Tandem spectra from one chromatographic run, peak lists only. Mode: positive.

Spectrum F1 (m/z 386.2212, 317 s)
[98.9556,20] [109.0711,28] [116.9662,49] [121.0588,20] [123.0795,19] [128.0662,20] [160.9429,26] [179.1052,27] [183.0645,49] [186.9945,21] [196.0697,20] [201.0779,100] [202.0806,25] [205.0834,24] [219.0914,52] [233.1544,25] [237.0942,30] [238.1036,21] [244.2076,33] [245.9337,28] [249.0900,31] [250.1843,20] [253.1870,23] [264.8781,21] [269.1972,22] [269.9063,23] [272.2952,25] [278.1279,22] [284.2166,20] [294.2146,33] [295.0038,31] [308.0250,23] [334.8637,23] [336.9831,26] [352.8578,26] [363.1836,22]

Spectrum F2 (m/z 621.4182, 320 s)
[159.0901,18] [203.0564,23] [249.8604,32] [250.1814,24] [266.8449,6] [274.1476,22] [290.0546,24] [293.2769,21] [313.0195,29] [331.2427,24] [333.1326,27] [344.8954,26] [350.2422,16] [387.2140,14] [391.1403,16] [394.9479,26] [405.0343,25] [412.8301,6] [437.1960,24] [451.1848,22] [462.8170,20] [466.9236,16] [480.6955,18] [498.9440,16] [506.9962,13] [512.3927,25] [513.9843,12] [516.7630,25] [530.7599,17] [575.9105,20] [576.5554,19] [581.8915,11] [619.3721,18] [619.4464,15] [619.6297,19] [621.4226,100]

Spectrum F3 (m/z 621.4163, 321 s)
[130.9881,22] [185.0943,27] [221.7788,21] [250.1762,41] [251.1864,33] [268.1892,28] [309.0949,35] [337.1367,29] [391.2581,37] [392.0341,43] [398.0984,54] [398.8453,30] [400.0068,34] [402.4666,22] [409.2266,38] [423.0015,29] [423.2989,46] [424.3083,38] [430.8188,27] [437.2208,33] [472.9767,24] [474.8571,28] [476.9499,23] [477.5629,28] [494.2867,34] [504.2704,28] [507.5428,35] [509.4278,41] [519.6850,24] [522.8431,22] [580.3366,31] [585.0544,29] [602.2496,21] [605.7518,28] [619.5996,23] [621.4192,100]

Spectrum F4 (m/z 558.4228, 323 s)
[115.0733,69] [117.0882,71] [137.0637,74] [139.0772,62] [175.1269,60] [208.1129,50] [250.1780,51] [251.1769,49] [270.1025,49] [279.1227,41] [279.9746,41] [289.1669,66] [308.9164,68] [333.1760,44] [335.1807,71] [339.2521,63] [341.1647,49] [347.1498,56] [375.9702,47] [402.2669,60] [409.3312,46] [414.0479,69] [421.3615,75] [430.8435,47] [437.7327,71] [446.1929,56] [452.7627,78] [468.1368,100] [468.2617,47] [468.7658,53] [508.3187,44] [515.1713,43] [537.2720,49] [539.3685,51] [553.1091,43] [555.2455,57]

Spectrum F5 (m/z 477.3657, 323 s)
[122.9052,11] [123.1149,12] [195.0872,16] [205.0862,11] [250.1746,100] [250.2095,14] [251.1391,16] [251.1820,25] [252.0893,12] [269.0401,13] [275.0412,12] [277.1279,13] [291.1604,13] [295.1440,18] [324.8835,13] [333.0161,14] [335.1042,17] [355.1234,14] [356.3321,14] [358.6803,14] [369.9894,16] [375.0793,12] [386.9160,13] [394.2123,12] [404.3493,15] [409.9516,14] [411.1573,15] [416.1646,13] [416.8755,16] [417.3592,12] [418.1891,12] [419.1705,15] [429.1432,13] [429.2879,13] [475.2897,21] [475.3255,12]

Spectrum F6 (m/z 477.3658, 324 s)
[109.0981,9] [112.0868,9] [177.0945,16] [191.2423,11] [199.1135,10] [215.1366,9] [235.1278,9] [249.0924,10] [249.1402,11] [250.1744,100] [251.1246,15] [251.1749,19] [252.1810,10] [283.1539,9] [297.1064,10] [308.8429,10] [315.8991,15] [320.2489,10] [326.9891,11] [329.9505,10] [330.8115,11] [347.8621,14] [350.8717,11] [359.8686,13] [363.1760,12] [369.7253,11] [371.2308,9] [383.2253,9] [386.7986,16] [405.1862,9] [405.8515,11] [412.8338,11] [417.3185,11] [426.2899,10] [447.0888,12] [475.2879,35]

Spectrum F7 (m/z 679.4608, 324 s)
[199.0040,23] [232.8992,27] [239.0935,5] [250.0993,25] [250.1685,21] [269.0862,13] [430.9137,24] [432.2410,23] [437.1802,23] [449.2165,20] [451.2647,31] [452.0769,16] [456.2207,24] [469.0286,21] [477.1888,19] [477.8629,25] [494.7513,10] [498.7035,20] [502.9616,37] [521.9559,9] [551.0887,23] [551.7992,23] [572.7667,18] [585.7285,16] [595.8777,37] [596.7623,19] [615.1438,17] [635.2255,24] [637.3817,17] [654.6871,23] [673.8095,17] [676.8766,11] [679.4547,100]

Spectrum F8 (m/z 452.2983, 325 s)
[98.9774,52] [114.0911,37] [165.0541,40] [171.1489,43] [176.9039,39] [181.0763,41] [189.1261,41] [229.1752,50] [234.1370,39] [240.1931,51] [244.9484,46] [253.0604,36] [260.2118,37] [278.9132,35] [292.8950,43] [317.8264,39] [320.2901,38] [321.1313,37] [323.2139,35] [336.8735,36] [337.8934,43] [341.2456,43] [343.9828,42] [347.0274,36] [348.2931,100] [357.8515,43] [378.2660,52] [392.2783,67] [405.2102,37] [418.8853,39] [421.0838,50] [426.8456,43] [429.2503,49] [431.8976,37] [449.2714,50] [449.3600,35]

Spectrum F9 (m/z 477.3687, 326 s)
[110.0105,12] [110.0711,16] [114.0933,18] [123.0752,10] [125.0169,10] [149.0564,11] [184.1018,11] [193.0936,13] [237.9255,12] [249.0994,11] [249.1308,14] [250.1753,100] [251.1780,22] [252.8483,9] [268.1696,13] [277.1478,10] [295.1543,11] [319.2367,12] [321.8522,16] [332.1886,15] [335.3921,11] [336.1762,14] [342.9242,28] [355.2922,13] [362.2582,9] [371.2423,10] [394.0266,11] [400.7834,9] [412.8824,12] [418.2217,11] [429.2740,11] [429.8320,14] [449.4529,12] [467.2459,10] [475.2693,12] [475.3369,13]

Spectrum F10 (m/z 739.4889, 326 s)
[130.9950,39] [251.2369,29] [284.9788,46] [324.2274,52] [404.4014,5] [437.2290,36] [466.7986,37] [473.1931,39] [479.8621,32] [488.8590,25] [492.2047,28] [556.0854,37] [566.8519,36] [575.0698,38] [579.2391,48] [606.3838,45] [616.5021,55] [618.9161,27] [624.9814,21] [626.6096,31] [629.1030,34] [632.1819,32] [639.8816,28] [640.4858,50] [645.3564,35] [647.9116,24] [661.7030,35] [701.3269,11] [703.8749,15] [737.3880,37] [737.4420,36] [737.4932,82] [739.4812,100]

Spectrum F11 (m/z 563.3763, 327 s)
[96.9857,24] [137.0567,25] [191.1460,30] [226.1752,18] [236.9902,34] [237.0637,21] [245.0700,19] [250.1695,21] [255.1830,18] [277.1744,25] [278.1793,22] [288.9268,21] [290.9840,30] [332.1814,21] [332.3773,30] [333.1942,21] [334.8748,23] [335.1116,25] [337.1404,30] [338.8418,27] [351.2018,29] [372.1595,26] [372.8779,22] [379.0834,22] [385.7504,26] [402.1673,23] [413.2628,22] [429.0939,21] [444.8572,22] [450.3902,22] [506.9736,23] [507.1977,22] [560.3129,25] [561.3708,31] [561.8734,23] [563.3795,100]

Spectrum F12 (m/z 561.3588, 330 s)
[132.9866,30] [134.0307,26] [158.9044,20] [163.0735,28] [184.0722,32] [204.0843,26] [207.0578,32] [233.1181,22] [257.0784,22] [262.1934,23] [264.1888,41] [279.0930,28] [319.1871,30] [323.0139,21] [339.3000,24] [354.1117,27] [365.0068,25] [371.0930,34] [378.9053,23] [380.8759,37] [394.9084,24] [402.9421,24] [411.9167,38] [419.2727,26] [457.7741,23] [457.8167,19] [462.2776,26] [481.5075,23] [499.2374,30] [514.1557,22] [541.1685,20] [541.2749,28] [544.2750,23] [545.7200,27] [559.3154,28] [561.3549,100]

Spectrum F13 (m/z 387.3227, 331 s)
[100.9073,47] [107.0868,38] [115.0851,100] [116.0660,46] [123.0796,47] [125.0948,41] [132.0723,34] [136.1170,31] [154.0718,36] [158.0799,48] [168.0903,32] [175.1110,48] [180.0413,38] [214.9177,43] [215.0257,34] [242.9496,36] [245.0668,36] [249.0585,32] [252.8768,50] [254.2459,35] [261.0311,41] [279.1925,43] [289.1974,34] [297.0927,32] [309.1578,45] [310.8749,39] [322.2021,36] [330.8658,43] [335.8697,50] [336.9283,34] [341.2014,46] [347.0793,38] [352.2972,38] [355.2621,34] [357.0312,42] [369.3006,43]

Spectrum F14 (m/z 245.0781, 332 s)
[110.9730,29] [111.9542,26] [118.9202,31] [122.1035,39] [133.0900,30] [134.9401,33] [135.0517,100] [149.0225,26] [160.0882,30] [172.0694,36] [177.9088,23] [181.0042,27] [185.1323,25] [186.0895,18] [187.1035,22] [187.9375,29] [193.1285,33] [196.9375,31] [200.0134,19] [200.9490,42] [208.9379,46] [212.1463,34] [213.0256,34] [214.7487,9] [214.9471,14] [235.9405,11]

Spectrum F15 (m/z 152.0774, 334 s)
[88.0186,46] [96.0277,41] [105.0332,32] [110.9709,28] [114.0402,41] [116.9291,31] [128.9891,21] [133.0050,100] [134.0422,31] [135.0302,35] [136.9706,46] [138.0201,41] [147.0152,39] [150.1276,40]

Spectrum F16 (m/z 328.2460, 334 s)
[57.8884,36] [82.8791,36] [114.0551,28] [133.0670,29] [133.0991,33] [135.0523,100] [137.0614,28] [149.1343,29] [151.9989,43] [155.1088,29] [157.1156,31] [163.1040,26] [174.8979,26] [184.0207,63] [185.1187,32] [185.9619,26] [190.9563,33] [192.9499,27] [196.8593,26] [205.2061,33] [208.9954,29] [213.9794,34] [216.9007,38] [219.9244,38] [220.2108,32] [239.0537,29] [240.1196,29] [244.9580,30] [256.2653,35] [260.9156,29] [268.2121,28] [268.2421,42] [269.2236,28] [287.0828,36] [310.2509,35] [313.1709,29]

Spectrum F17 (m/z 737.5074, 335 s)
[115.1086,21] [127.1041,94] [209.0817,96] [256.0869,91] [270.2303,11] [289.1604,66] [293.1303,62] [305.1711,81] [319.1836,60] [321.2742,70] [350.2497,72] [410.9075,100] [429.1971,79] [477.2110,36] [509.1766,55] [519.0821,60] [527.7745,62] [534.9269,72] [539.1286,43] [546.8039,66] [552.8007,34] [575.2515,34] [584.7372,79] [595.1837,79] [627.4174,57] [628.8689,68] [635.7352,55] [636.8246,47] [676.1732,66] [677.9754,77] [690.7471,60] [720.0672,40] [726.3026,13]

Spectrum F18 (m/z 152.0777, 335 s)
[55.0604,22] [80.8853,32] [87.0206,42] [87.0967,7] [88.0111,33] [88.9659,38] [93.9271,37] [102.0260,23] [104.9557,34] [105.0337,83] [105.0617,47] [106.0411,29] [106.0637,38] [108.0302,26] [110.0565,41] [111.0799,30] [116.9296,26] [120.1299,11] [124.0116,31] [126.0405,38] [126.9695,28] [131.9763,17] [133.0118,20] [134.9415,24] [135.1019,29] [135.9406,26] [137.9623,22] [138.0182,74] [139.9753,26] [147.0217,100] [148.9811,24]

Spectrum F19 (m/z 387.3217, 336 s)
[93.0055,34] [93.0650,30] [115.0860,100] [116.0789,26] [117.0717,42] [117.0911,37] [121.0610,21] [121.0960,30] [123.0443,25] [128.1045,38] [133.0922,40] [135.1273,37] [142.1548,26] [145.0957,28] [159.0750,35] [161.1295,24] [178.0521,36] [193.0770,18] [207.1379,42] [220.8698,28] [231.0986,31] [249.1089,27] [253.8939,32] [261.1888,26] [264.8750,42] [267.8895,38] [272.9954,19] [273.1006,35] [279.1361,36] [279.1727,23] [291.1164,21] [294.8296,20] [297.8893,43] [315.0226,55] [324.6900,38] [385.2581,37]

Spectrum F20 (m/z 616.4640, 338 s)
[117.0899,48] [123.0775,45] [131.0772,47] [135.0558,54] [157.1260,52] [175.1307,100] [226.9634,45] [233.1183,52] [233.1669,45] [235.0977,53] [246.9183,48] [246.9433,46] [248.8831,36] [266.0492,51] [278.1398,44] [359.3559,35] [374.2285,47] [411.8242,46] [413.2552,40] [429.5274,58] [430.9516,38] [436.8427,35] [438.1999,37] [443.0293,57] [457.8128,44] [472.5532,55] [478.9390,43] [504.8120,48] [511.4384,40] [521.9522,35] [527.3087,54] [528.4107,42] [542.4290,42] [545.8459,42] [554.3417,38] [564.8785,47]

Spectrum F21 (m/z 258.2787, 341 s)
[53.0818,44] [96.0881,45] [118.9462,51] [121.0982,44] [127.9109,39] [139.0045,42] [146.0923,40] [147.1047,100] [159.0749,54] [159.9396,41] [162.1318,56] [166.9620,33] [170.9589,44] [172.9398,36] [173.9096,48] [176.8907,40] [179.0360,42] [179.1559,44] [183.0771,42] [185.9617,46] [188.1421,54] [191.9420,63] [198.8497,37] [198.9185,42] [201.9245,56] [213.0719,32] [216.9325,42] [218.8807,37] [221.9537,35] [222.0812,37] [234.9387,81] [235.9404,41] [236.9405,48] [238.9828,42] [240.1812,39] [250.8648,44]

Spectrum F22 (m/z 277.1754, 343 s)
[95.0840,49] [98.9714,31] [105.0657,66] [108.9921,47] [116.9575,37] [118.9917,6] [119.0916,51] [130.9995,40] [133.1035,56] [133.9084,36] [136.1123,38] [139.0067,29] [141.0250,44] [147.1187,38] [152.9202,47] [157.0730,29] [163.1114,48] [167.0699,40] [175.9996,23] [177.1236,43] [180.9156,44] [183.0016,23] [183.9127,36] [184.9669,51] [198.9253,62] [201.0362,26] [216.9401,100] [233.9055,40] [234.9474,41] [248.9365,42] [249.1118,42] [252.9621,36] [253.1521,26] [267.0885,44]

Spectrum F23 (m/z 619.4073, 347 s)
[99.9879,16] [140.0672,15] [195.9278,13] [237.1190,14] [246.9557,16] [289.1570,19] [299.1721,15] [326.2125,15] [351.2747,17] [354.2315,14] [359.2915,20] [369.2971,17] [375.1798,13] [375.8548,17] [403.7856,14] [425.4491,9] [433.1894,12] [433.9147,11] [457.9785,13] [466.8592,19] [469.9778,20] [470.7634,17] [472.7303,14] [475.2305,22] [475.7884,14] [488.0940,15] [494.8048,16] [505.4469,15] [540.2429,15] [566.4070,16] [580.7158,13] [583.0395,16] [585.1656,13] [593.2431,10] [599.2840,13] [619.4031,100]

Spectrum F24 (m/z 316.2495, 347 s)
[83.0366,39] [107.0869,12] [129.0886,36] [140.0083,31] [141.1670,11] [145.0813,40] [171.1152,33] [176.1425,25] [177.1265,25] [178.0468,21] [187.1444,33] [189.1618,21] [210.1537,31] [210.2229,100] [211.1329,33] [212.0999,27] [215.8906,47] [220.9025,37] [229.1091,34] [233.0968,32] [241.0426,27] [255.2245,43] [255.9945,46] [256.2223,97] [269.0603,11] [291.1946,25] [295.8798,24] [309.9109,32] [314.0521,21]

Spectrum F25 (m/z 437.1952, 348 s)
[129.9924,20] [133.0417,22] [137.0987,14] [167.1010,12] [179.1373,12] [185.1431,16] [200.9518,15] [207.1408,15] [232.9024,15] [244.8521,24] [265.0468,15] [274.8698,15] [292.0103,12] [298.2880,12] [299.0378,12] [303.1197,13] [316.2639,14] [323.2164,22] [327.8573,19] [330.2798,12] [332.3079,16] [334.2160,17] [343.2157,21] [351.2635,14] [358.3602,16] [362.2590,18] [362.3575,19] [364.1403,16] [371.8180,14] [375.9435,16] [404.2656,14] [421.3496,14] [434.2380,18] [435.2423,16] [435.2755,22] [437.1931,100]

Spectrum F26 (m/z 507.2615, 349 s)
[153.0898,43] [175.9550,46] [186.9942,37] [187.1443,36] [203.0450,46] [215.2448,45] [218.0483,36] [233.0951,39] [240.9252,37] [289.1469,54] [294.2320,53] [308.9236,45] [310.1457,49] [338.8786,52] [344.8436,37] [356.6818,51] [361.2256,40] [375.2183,40] [388.3583,45] [393.2253,37] [398.9449,43] [407.3126,37] [408.9410,50] [409.0302,36] [411.7996,36] [449.2211,36] [456.0086,39] [464.8272,53] [466.2057,41] [469.9691,39] [474.2200,36] [483.8162,43] [504.3467,41] [504.4271,41] [505.3304,100] [507.2567,65]

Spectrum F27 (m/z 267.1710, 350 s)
[98.9838,100] [106.0329,41] [109.1085,29] [115.9952,16] [121.1047,33] [137.1359,29] [147.0729,23] [149.0928,34] [153.9606,10] [166.9439,36] [187.0570,40] [188.9919,37] [190.0523,22] [199.9991,31] [203.9135,27] [219.0838,25] [247.0680,27] [265.1988,27]

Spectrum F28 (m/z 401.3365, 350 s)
[114.0528,52] [115.0834,100] [116.0338,57] [116.0725,47] [117.0738,57] [118.0751,55] [123.0795,43] [130.0694,41] [141.0936,48] [160.0830,69] [176.1449,46] [177.0918,46] [185.1185,54] [203.0533,40] [203.1356,56] [205.9021,49] [223.0045,44] [224.1353,58] [228.0827,47] [229.2263,52] [239.1242,51] [258.8810,42] [285.1265,39] [286.1053,45] [289.1494,40] [291.1637,44] [291.8535,60] [310.9380,70] [324.8654,65] [327.8821,54] [330.8730,59] [331.2206,41] [335.2971,45] [366.2953,61] [369.2010,43] [386.2467,40]

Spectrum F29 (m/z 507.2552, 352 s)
[104.1072,14] [120.0886,14] [140.1379,10] [154.0572,11] [180.0816,14] [213.1302,12] [219.0929,12] [220.9262,11] [232.9055,10] [259.0800,11] [261.1439,11] [263.1192,10] [267.1178,12] [267.1637,10] [287.1131,10] [289.1462,11] [303.1649,14] [304.1602,11] [340.9996,11] [362.0356,16] [363.6620,12] [375.7854,10] [389.1158,10] [415.0330,13] [420.8678,12] [421.2394,10] [432.8085,11] [436.1855,11] [436.9673,18] [437.1920,12] [458.0595,14] [467.7627,11] [494.1897,10] [505.2931,11] [505.3399,32] [507.2522,100]

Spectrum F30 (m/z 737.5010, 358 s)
[177.0684,19] [216.9244,27] [235.0032,36] [243.0587,30] [321.1569,22] [333.1040,33] [351.1894,23] [359.1523,28] [379.3553,19] [393.8930,31] [437.2039,97] [439.7763,25] [447.1024,26] [470.7769,30] [473.2589,25] [477.2898,27] [487.2331,19] [489.7889,36] [502.9002,21] [511.9744,41] [515.1412,33] [555.7908,27] [559.9652,45] [564.6848,21] [569.7045,20] [571.1305,32] [580.7789,29] [584.7859,33] [601.9381,34] [604.7540,33] [627.0791,22] [654.7445,26] [658.9221,33] [689.1429,20] [735.4504,21] [737.4966,100]

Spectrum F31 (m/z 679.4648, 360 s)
[97.0270,25] [135.0488,20] [145.0479,19] [193.0579,19] [235.1221,22] [265.0989,19] [266.0427,27] [277.1780,14] [321.1032,20] [322.0634,24] [323.1501,15] [367.1739,23] [379.1768,20] [390.8297,24] [398.2261,24] [402.9265,24] [413.2714,27] [417.7503,33] [423.1904,22] [433.4425,17] [437.1934,66] [438.1999,16] [453.1659,19] [477.3592,25] [492.4572,22] [515.1179,14] [515.2715,17] [519.1868,30] [526.4270,22] [542.8045,26] [585.0553,17] [595.0191,36] [605.1005,17] [676.8622,19] [677.4554,76] [679.4561,100]

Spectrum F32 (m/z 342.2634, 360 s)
[95.0851,48] [109.1022,49] [112.1167,50] [114.0538,46] [121.1069,44] [123.1149,55] [125.0926,45] [128.0301,44] [128.0707,47] [135.1157,44] [136.9239,55] [142.0843,58] [149.0928,48] [152.1362,100] [154.1608,43] [155.0393,43] [167.0571,51] [186.9108,53] [187.1414,51] [197.9609,44] [206.0393,46] [214.9177,58] [236.2345,48] [245.0789,45] [249.1088,61] [254.2395,46] [264.8878,50] [271.0847,52] [282.2454,93] [283.2443,58] [285.1097,52] [301.3410,49] [315.2521,50] [317.1278,46] [336.8808,44] [342.2643,47]

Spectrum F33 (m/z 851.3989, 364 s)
[135.0072,14] [175.1376,13] [261.1761,17] [269.0474,15] [289.1707,16] [305.1364,11] [323.1535,11] [393.0281,13] [417.2418,15] [418.9184,14] [436.2687,18] [437.1379,9] [437.1940,100] [437.2919,13] [438.1907,19] [439.1877,9] [444.8785,9] [451.2230,13] [453.1671,11] [454.2000,14] [478.8517,12] [541.2242,16] [575.6146,21] [581.7092,13] [586.7749,15] [603.3056,15] [648.6622,15] [678.1363,13] [686.1622,11] [686.3760,13] [705.8730,10] [729.1645,10] [730.0999,14] [739.6983,18] [771.1726,14] [808.0134,15]

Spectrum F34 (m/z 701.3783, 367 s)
[105.0670,36] [121.1009,39] [124.0797,36] [133.9777,35] [135.0788,31] [136.1241,45] [138.0255,45] [145.0957,41] [146.0515,31] [159.1152,35] [161.0820,37] [173.1322,32] [175.0401,35] [175.1112,48] [175.1466,77] [177.1326,41] [187.1988,38] [189.1591,41] [201.1570,32] [205.1548,34] [241.1944,35] [253.0765,31] [267.2049,62] [277.1646,38] [285.2213,84] [286.2188,36] [293.1849,38] [343.2194,34] [392.3142,30] [407.2163,39] [430.2616,33] [438.1999,34] [563.3371,36] [623.0281,34] [683.3445,32] [701.3690,100]

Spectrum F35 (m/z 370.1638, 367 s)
[123.1150,31] [143.0818,25] [146.0036,25] [147.0272,26] [158.9978,25] [159.1328,24] [175.1428,25] [183.0396,26] [191.0131,25] [199.0390,26] [202.0650,31] [207.1724,24] [208.1075,26] [211.0924,25] [219.0546,38] [224.0105,25] [228.0555,45] [233.0270,27] [251.0415,26] [259.1248,27] [259.2786,24] [260.1382,24] [264.9464,25] [267.9352,29] [280.1347,32] [281.8997,27] [289.1367,100] [290.1394,24] [293.0536,56] [309.2001,25] [312.1539,25] [331.2229,28] [341.1864,25] [352.1669,31] [359.1859,24] [370.1641,24]

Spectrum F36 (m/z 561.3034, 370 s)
[95.0841,9] [133.0600,10] [133.0784,12] [146.9837,11] [181.0790,9] [184.0775,9] [185.1295,11] [220.9408,11] [249.1371,9] [249.1811,9] [251.1265,9] [259.0926,10] [279.0753,9] [289.1331,12] [292.1700,10] [299.2476,10] [308.0111,12] [309.2454,13] [340.2023,12] [346.2345,10] [351.1291,8] [381.2292,15] [391.9316,9] [394.4653,13] [416.4043,8] [427.3105,9] [440.0594,11] [454.3184,11] [461.1911,12] [482.2936,11] [505.2302,24] [517.3555,10] [553.1794,9] [553.4182,9] [558.2935,9] [561.3041,100]

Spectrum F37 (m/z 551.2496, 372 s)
[115.9631,23] [122.0770,28] [135.9731,21] [141.1243,21] [147.1140,31] [151.1461,29] [171.1151,32] [171.1359,31] [174.0959,21] [197.1050,23] [224.8988,22] [230.9866,26] [237.1219,27] [247.1369,27] [269.0471,27] [275.0115,29] [285.2375,24] [289.1464,26] [303.1148,29] [325.2304,100] [326.2335,23] [333.9648,21] [340.0775,26] [341.0618,24] [345.8753,24] [368.2419,24] [371.2462,29] [391.2384,22] [417.2657,27] [436.1892,27] [495.2340,27] [508.5880,24] [548.2891,25] [548.3730,21] [549.2728,24] [549.3102,26]

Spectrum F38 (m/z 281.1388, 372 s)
[72.9988,7] [111.0798,54] [115.0028,22] [128.9529,44] [130.9471,48] [131.0838,32] [133.0621,100] [134.1043,29] [137.9926,34] [142.0408,42] [147.1161,33] [149.0302,57] [150.0275,42] [152.1018,36] [155.0368,40] [158.1074,16] [162.0127,42] [168.9248,43] [168.9947,44] [176.1503,42] [187.0462,40] [201.0702,46] [208.9032,45] [210.1275,34] [212.9179,21] [231.0108,46] [233.7961,36] [245.8433,7] [252.0072,35] [253.0383,31] [261.1244,33] [279.2125,40]

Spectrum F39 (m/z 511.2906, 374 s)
[96.0862,18] [104.1153,21] [107.0663,21] [125.0927,17] [127.1175,18] [153.0238,19] [182.9964,18] [183.1014,27] [184.0749,18] [193.1905,16] [196.1673,17] [211.1733,21] [237.1066,16] [237.1557,22] [243.0025,19] [243.2059,18] [249.1718,22] [261.2213,18] [264.1305,21] [288.8659,16] [314.1049,25] [335.1043,18] [337.1148,28] [337.1733,17] [349.2223,16] [360.1255,22] [361.2293,19] [367.1048,16] [397.1936,17] [399.2589,19] [426.9609,17] [445.1679,23] [449.2674,19] [474.2285,17] [487.0259,17] [511.2885,100]

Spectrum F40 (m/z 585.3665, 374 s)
[117.0889,12] [145.0453,12] [149.1318,17] [153.0853,16] [154.1361,12] [179.1391,20] [205.1519,11] [258.2859,12] [275.0413,12] [278.0830,13] [285.2679,20] [292.9769,14] [304.2711,14] [305.1606,13] [311.0014,14] [317.1103,18] [331.2575,24] [347.2204,13] [370.1159,12] [382.2131,16] [387.2373,12] [389.1195,15] [421.3086,12] [423.3083,100] [424.3074,27] [425.3175,12] [432.1957,15] [433.2141,15] [435.9857,15] [445.2855,14] [449.3138,14] [466.1798,16] [497.2071,11] [516.2200,12] [530.2554,12] [582.3859,13]

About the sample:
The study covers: Acropora, Porites
Instrument: maXis
Preparation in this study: Tissue discs extracted in 70% methanol/30% water; Bruker maXis qTOF, water-acetonitrile gradient with 0.1% formic acid, 0.5 ml/min, positive mode data-dependent MS/MS.
Run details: transect sample: C; method: maXis qTOF positive mode; material: coral or algae tissue disc; setting: Millennium island; extract: 70% methanol
Title: Southern Line Islands Coral Interactions metabolome
